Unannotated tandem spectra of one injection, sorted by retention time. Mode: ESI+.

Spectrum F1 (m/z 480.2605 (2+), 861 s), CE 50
**major (40-100%)** 131.4984; 160.9604; 184.0500; 202.3842; 228.4236; 229.6151; 554.5005

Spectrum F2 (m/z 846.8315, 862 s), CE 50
**major (40-100%)** 807.6089

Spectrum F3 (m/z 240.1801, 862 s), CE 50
**major (40-100%)** 77.9620; 196.2371

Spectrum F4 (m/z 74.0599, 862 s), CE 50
**major (40-100%)** 46.0650
**minor (0-10%)** 74.0601

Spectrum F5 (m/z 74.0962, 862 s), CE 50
**major (40-100%)** 74.0963
**moderate (10-40%)** 46.0650

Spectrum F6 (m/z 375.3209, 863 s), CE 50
**major (40-100%)** 71.4455; 94.2440; 144.6856

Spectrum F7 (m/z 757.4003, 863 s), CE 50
**major (40-100%)** 726.3897

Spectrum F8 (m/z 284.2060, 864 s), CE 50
**major (40-100%)** 50.7260; 58.6341; 59.6518; 89.2673; 102.2148; 126.5868

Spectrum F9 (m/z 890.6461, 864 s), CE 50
**major (40-100%)** 654.3604; 767.4468
**moderate (10-40%)** 453.2061; 467.1849; 467.2607; 524.2521; 546.2584; 553.3077; 554.2732; 610.3223; 655.3697; 693.3677; 768.4456; 773.4233; 864.4871

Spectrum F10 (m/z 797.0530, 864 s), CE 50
**major (40-100%)** 466.2815; 467.1843; 538.2263; 553.3060; 621.3459; 654.3538; 759.1855; 767.4456; 769.4324; 797.0560

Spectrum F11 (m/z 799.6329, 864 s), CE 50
**major (40-100%)** 411.9992; 450.7301; 491.9484; 527.1126; 585.8785; 586.6869; 586.8145; 592.5046; 599.5705; 659.5007; 701.8647; 733.8714; 753.9951; 767.4223; 768.2538; 797.0587

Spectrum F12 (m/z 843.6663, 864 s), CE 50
**major (40-100%)** 674.0003

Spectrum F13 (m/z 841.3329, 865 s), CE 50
**major (40-100%)** 553.3088; 654.3574; 767.4479; 768.4486; 820.4891
**moderate (10-40%)** 467.1887; 494.2699; 524.2410; 538.2274; 554.3049; 555.2995; 557.2991; 601.3191; 620.8444; 636.8481; 637.3380; 655.3648; 668.8497; 696.3720; 727.3884; 759.9213; 760.4219; 772.4281; 813.4122

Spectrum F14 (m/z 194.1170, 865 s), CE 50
**major (40-100%)** 135.0438; 194.1178
**moderate (10-40%)** 58.0651; 107.0489
**minor (0-10%)** 124.0860

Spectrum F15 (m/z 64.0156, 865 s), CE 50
**major (40-100%)** 46.6784; 52.9125

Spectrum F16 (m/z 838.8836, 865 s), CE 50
**major (40-100%)** 110.0715; 119.9403; 142.0732; 428.4092; 523.3096; 530.8657

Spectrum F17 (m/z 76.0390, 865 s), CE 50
**major (40-100%)** 50.0893; 50.4848; 68.9707

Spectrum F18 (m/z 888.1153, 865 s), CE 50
**major (40-100%)** 110.0714; 816.8119

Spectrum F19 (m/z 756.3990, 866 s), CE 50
**major (40-100%)** 84.0805; 110.0714; 583.5067
**moderate (10-40%)** 86.0969; 321.7178; 563.7650

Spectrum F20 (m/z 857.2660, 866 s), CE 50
**major (40-100%)** 110.0713; 129.1022; 224.1675
**moderate (10-40%)** 120.0804; 339.3282; 418.9502; 510.0720; 606.6509; 641.5724

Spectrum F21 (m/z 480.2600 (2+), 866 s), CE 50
**major (40-100%)** 103.8275; 149.4131; 157.7787; 157.9537; 205.6530; 246.3461

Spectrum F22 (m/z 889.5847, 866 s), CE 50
**major (40-100%)** 110.0708
**moderate (10-40%)** 129.1028; 136.9994; 141.1028; 280.2199; 377.0735; 518.2739

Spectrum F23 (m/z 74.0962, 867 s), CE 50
**major (40-100%)** 74.0963
**moderate (10-40%)** 46.0650

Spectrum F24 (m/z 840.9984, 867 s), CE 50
**major (40-100%)** 654.3599; 767.4385; 772.4337; 839.4258
**moderate (10-40%)** 488.2715; 528.4847; 768.4398; 792.4373

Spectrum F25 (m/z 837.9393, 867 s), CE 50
**major (40-100%)** 444.9124; 459.0876; 489.4655; 503.7189; 518.4246; 547.2826; 573.0208; 596.5308; 613.3443; 666.3716; 749.1292; 766.5438; 775.3138; 814.3123

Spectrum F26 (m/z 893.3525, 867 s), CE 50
**major (40-100%)** 633.0942

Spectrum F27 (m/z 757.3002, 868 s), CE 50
**major (40-100%)** 654.3587

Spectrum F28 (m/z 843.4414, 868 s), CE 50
**major (40-100%)** 404.1805

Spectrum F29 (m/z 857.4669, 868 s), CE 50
**major (40-100%)** 110.0714; 129.1028
**moderate (10-40%)** 120.0816; 442.7817; 681.3132

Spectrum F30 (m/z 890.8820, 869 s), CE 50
**major (40-100%)** 467.1898; 484.2869; 553.3137; 654.3610; 767.4452
**moderate (10-40%)** 410.1494; 418.2028; 477.2619; 494.2726; 524.2489; 554.3007; 582.2900; 593.3284; 627.3242; 637.3210; 637.6122; 655.3712; 749.4481; 772.9379; 808.4017; 813.4433; 829.4627; 850.4532; 852.7043; 866.4883

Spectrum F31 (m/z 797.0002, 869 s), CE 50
**major (40-100%)** 467.1946; 553.3090; 654.3646; 767.4388
**moderate (10-40%)** 608.1639

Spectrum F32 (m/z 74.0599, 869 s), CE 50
**major (40-100%)** 46.0650
**moderate (10-40%)** 74.0599

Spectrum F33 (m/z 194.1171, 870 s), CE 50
**major (40-100%)** 135.0439; 194.1174
**moderate (10-40%)** 58.0650; 107.0493; 167.8385

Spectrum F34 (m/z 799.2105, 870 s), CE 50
**major (40-100%)** 606.9545; 635.7082

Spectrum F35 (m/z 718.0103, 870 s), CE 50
**major (40-100%)** 136.0613; 287.9568
**moderate (10-40%)** 146.1186; 249.7210; 250.0943; 268.8866; 355.1925; 367.9256; 401.9917; 481.9578; 493.7434; 519.4635

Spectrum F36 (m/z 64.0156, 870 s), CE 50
**major (40-100%)** 43.8458; 52.4544; 59.7470

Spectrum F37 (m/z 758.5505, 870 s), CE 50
**major (40-100%)** 84.0806; 86.0961; 110.0715; 129.1012
**moderate (10-40%)** 100.9012; 173.9351; 205.1548; 495.4596; 577.1643

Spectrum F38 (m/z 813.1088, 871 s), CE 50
**major (40-100%)** 86.0962; 110.0714
**moderate (10-40%)** 93.8695; 246.0671

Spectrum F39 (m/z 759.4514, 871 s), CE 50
**major (40-100%)** 401.4751; 412.2445; 415.0434; 415.8296; 419.6774; 425.6469; 499.9966; 526.6898; 555.3803; 560.4832; 622.5968; 641.4775; 661.8687; 686.3313; 697.2253; 697.3992; 733.8341; 733.9992; 753.3926; 753.8771

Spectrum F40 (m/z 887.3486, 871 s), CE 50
**major (40-100%)** 150.2830; 190.2732; 228.4328

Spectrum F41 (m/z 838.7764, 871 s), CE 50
**major (40-100%)** 803.0782

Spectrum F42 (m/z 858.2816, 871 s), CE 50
**major (40-100%)** 110.0710
**moderate (10-40%)** 107.1148; 120.0805; 129.1023

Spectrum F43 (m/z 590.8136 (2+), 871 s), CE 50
**major (40-100%)** 267.3114; 320.2986; 566.0471

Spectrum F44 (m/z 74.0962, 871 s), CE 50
**major (40-100%)** 74.0963
**moderate (10-40%)** 46.0650

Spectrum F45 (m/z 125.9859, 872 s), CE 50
**major (40-100%)** 84.9599; 89.0918; 108.0442

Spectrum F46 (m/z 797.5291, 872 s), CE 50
**major (40-100%)** 554.7045; 654.3588; 680.3634; 749.4275; 767.4457; 783.9062

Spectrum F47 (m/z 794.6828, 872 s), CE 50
**major (40-100%)** 92.9699; 103.9074; 115.9355; 117.0975; 117.8879; 127.8748; 136.1619; 151.0772; 186.9708; 212.9521; 215.9589; 217.2322; 220.0946; 300.0601; 394.1007; 430.9957; 438.6987; 443.4671; 451.0825; 471.3192; 480.5158; 520.7810; 526.6840; 554.7390; 618.1276; 660.0883; 669.1188; 679.4945

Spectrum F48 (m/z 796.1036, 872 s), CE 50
**major (40-100%)** 84.0807; 110.0713
**moderate (10-40%)** 86.0963; 89.9831; 94.8822; 231.1968; 265.8985; 316.0484; 416.8293

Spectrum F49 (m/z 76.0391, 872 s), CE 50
**major (40-100%)** 43.6384; 50.5181; 67.0660; 76.0393

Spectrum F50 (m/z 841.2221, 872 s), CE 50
**major (40-100%)** 654.3611; 655.3602; 767.4428
**moderate (10-40%)** 400.1638; 417.2161; 445.2092; 457.2760; 467.1879; 554.3140; 566.2957; 637.3392; 693.3882; 736.3969; 769.4379; 772.9280; 773.4263; 817.9709

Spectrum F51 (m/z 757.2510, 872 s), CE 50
**major (40-100%)** 588.1338

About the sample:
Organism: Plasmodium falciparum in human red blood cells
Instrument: Thermo Orbitrap Exploris 240
This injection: treatment: vehicle (DMSO); time: 8 h; health: infected; material: red blood cells; strain: PfD7-GFP; chromatography: HILIC; Atlantis Premier BEH Z-HILIC (100 x 2.1mm, 1.7um)
Project: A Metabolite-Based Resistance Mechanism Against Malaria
